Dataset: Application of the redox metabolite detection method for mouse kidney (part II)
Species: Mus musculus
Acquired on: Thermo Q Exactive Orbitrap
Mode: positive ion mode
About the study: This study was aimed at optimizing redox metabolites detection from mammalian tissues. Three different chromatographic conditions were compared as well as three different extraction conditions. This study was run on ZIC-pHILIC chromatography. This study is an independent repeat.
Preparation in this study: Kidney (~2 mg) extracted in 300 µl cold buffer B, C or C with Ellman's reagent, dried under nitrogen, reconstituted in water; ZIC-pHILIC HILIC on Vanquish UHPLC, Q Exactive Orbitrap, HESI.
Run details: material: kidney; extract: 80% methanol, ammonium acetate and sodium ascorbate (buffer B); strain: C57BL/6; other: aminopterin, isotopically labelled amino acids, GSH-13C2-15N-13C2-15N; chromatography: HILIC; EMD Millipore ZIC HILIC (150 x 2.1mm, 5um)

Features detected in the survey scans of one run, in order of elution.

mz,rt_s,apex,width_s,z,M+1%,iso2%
704.578,626,9.1e4,37,-,-,-
351.176,626,9.1e4,15,-,-,-
304.114,626,9.1e4,9,-,-,-
434.335,626,9.0e4,54,-,-,-
314.171,626,8.9e4,20,-,-,-
248.053,626,8.8e4,20,-,-,-
252.159,626,8.5e4,22,-,-,-
304.186,626,8.1e4,9,-,-,-
122.027,626,7.6e4,48,-,-,-
323.145,626,7.4e4,17,-,-,-
106.050,626,7.0e4,15,-,-,-
314.135,626,6.9e4,11,-,-,-
209.153,626,6.5e4,50,-,-,-
394.112,628,8.8e5,11,1,12,-
349.135,628,6.5e5,15,1,18,-
631.093,628,4.3e5,11,-,-,-
383.105,628,4.2e5,13,-,-,-
362.156,628,3.1e5,15,-,-,-
748.299,628,2.9e5,17,-,-,-
292.114,628,2.7e5,13,-,-,-
233.042,628,2.4e5,13,-,-,-
97.028,628,2.1e5,15,-,-,-
414.161,628,1.9e5,11,-,-,-
319.186,628,1.9e5,13,-,-,-
272.089,628,1.8e5,15,-,-,-
353.207,628,1.8e5,13,-,-,-
544.458,628,1.7e5,53,1,48,-
427.219,628,1.6e5,15,-,-,-
653.075,628,1.6e5,9,-,-,-
372.213,628,1.4e5,9,-,-,-
302.171,628,1.2e5,20,-,-,-
422.224,628,1.1e5,17,-,-,-
374.062,628,9.9e4,13,-,-,-
321.165,628,9.7e4,9,-,-,-
295.165,628,9.3e4,15,-,-,-
463.147,628,8.2e4,26,-,-,-
403.232,628,7.8e4,35,-,-,-
278.098,630,5.8e5,13,-,-,-
220.004,630,4.1e5,20,-,-,-
176.164,630,2.5e5,22,-,-,-
279.101,630,2.0e5,90,-,-,-
569.056,630,1.5e5,17,-,-,-
444.960,630,1.1e5,15,-,-,-
286.176,632,9.2e5,15,1,14,-
246.108,632,8.0e5,22,1,12,-
446.047,632,5.6e5,15,-,-,-
565.084,632,4.1e5,11,-,-,-
221.077,632,3.6e5,15,-,-,-
372.046,632,2.1e5,11,-,-,-
343.012,632,1.9e5,15,-,-,-
276.084,632,1.5e5,9,-,-,-
142.020,632,1.4e5,11,-,-,-
532.188,632,1.3e5,13,-,-,-
263.106,632,1.1e5,28,-,-,-
687.007,632,1.0e5,9,-,-,-
587.066,632,9.6e4,9,-,-,-
270.064,632,9.5e4,17,-,-,-
211.200,632,8.9e4,35,-,-,-
245.124,632,8.5e4,22,-,-,-
424.986,632,8.3e4,15,-,-,-
143.023,632,7.8e4,13,-,-,-
314.123,632,7.5e4,11,-,-,-
516.946,632,7.3e4,13,-,-,-
492.201,632,7.1e4,13,-,-,-
116.107,632,6.8e4,17,-,-,-
271.105,635,5.5e5,17,-,-,-
176.961,635,4.3e5,17,-,-,-
232.140,635,3.0e5,24,-,-,-
422.978,635,2.6e5,15,-,-,-
545.987,635,2.3e5,13,-,-,-
274.122,635,2.1e5,13,-,-,-
120.966,635,2.0e5,22,-,-,-
179.982,635,1.3e5,17,-,-,-
177.958,635,1.3e5,17,-,-,-
347.229,635,1.3e5,17,-,-,-
159.149,635,9.3e4,54,-,-,-
468.029,635,9.1e4,9,-,-,-
504.172,635,9.0e4,13,-,-,-
376.146,635,8.3e4,13,-,-,-
128.107,635,7.9e4,41,-,-,-
215.157,635,7.8e4,9,-,-,-
261.155,637,6.3e5,22,1,14,-
465.078,637,2.4e5,15,-,-,-
299.970,637,2.0e5,15,-,-,-
502.945,637,1.5e5,11,-,-,-
379.936,637,1.3e5,13,-,-,-
543.075,637,1.2e5,9,-,-,-
136.931,637,1.2e5,19,-,-,-
256.927,637,1.0e5,15,-,-,-
524.926,637,9.7e4,11,-,-,-
195.968,637,9.5e4,15,-,-,-
234.144,637,9.0e4,17,-,-,-
245.113,637,8.9e4,19,-,-,-
139.112,637,8.6e4,54,-,-,-
218.984,637,8.5e4,15,-,-,-
200.032,637,8.3e4,11,-,-,-
203.007,637,8.0e4,15,-,-,-
567.969,637,7.9e4,9,-,-,-
263.136,637,7.0e4,11,-,-,-
275.934,637,6.6e4,13,-,-,-
